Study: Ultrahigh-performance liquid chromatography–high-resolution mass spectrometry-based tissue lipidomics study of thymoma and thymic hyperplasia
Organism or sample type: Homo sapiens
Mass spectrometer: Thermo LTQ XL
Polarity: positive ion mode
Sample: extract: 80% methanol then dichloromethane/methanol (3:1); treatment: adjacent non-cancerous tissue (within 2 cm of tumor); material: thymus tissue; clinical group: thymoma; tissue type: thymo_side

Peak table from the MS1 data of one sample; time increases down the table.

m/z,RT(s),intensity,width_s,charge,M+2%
895.736,932,1.7e4,18,1,20
842.721,932,1.5e4,12,-,-
921.752,932,1.3e4,15,1,-
384.331,932,7.8e3,17,-,-
134.987,932,7.3e3,21,-,-
911.709,934,8.3e3,20,1,-
437.344,934,7.8e3,68,-,-
200.133,934,7.6e3,8,-,-
120.044,935,1.0e4,15,-,-
664.659,935,8.6e3,9,-,-
750.659,935,8.1e3,13,1,-
338.327,936,7.0e3,28,-,-
200.133,938,7.6e3,9,-,-
115.123,939,2.6e4,74,-,-
840.706,939,1.3e4,16,-,-
436.341,940,3.1e4,70,-,-
841.720,940,7.0e3,13,-,-
892.739,941,5.4e4,10,1,-
866.722,941,1.8e4,20,1,-
800.747,941,7.2e3,14,-,-
434.323,941,6.6e3,43,-,-
103.131,942,5.3e4,67,-,-
111.091,942,2.7e4,73,-,-
920.768,942,2.0e4,8,1,18
920.309,942,1.9e4,14,1,58
866.780,942,1.5e4,17,1,25
858.729,942,7.5e3,16,1,-
776.674,942,6.2e3,19,-,-
712.645,943,3.3e4,13,1,12
429.419,943,1.3e4,30,1,-
738.661,944,6.1e4,10,1,-
921.830,944,1.8e4,21,1,-
946.842,945,2.0e4,16,1,21
897.750,945,1.3e4,16,1,-
198.260,945,1.2e4,11,-,-
923.310,945,7.6e3,10,-,-
785.604,945,6.6e3,10,1,-
792.707,946,7.2e4,9,1,11
200.131,946,8.4e3,25,-,-
921.749,946,7.6e3,13,-,-
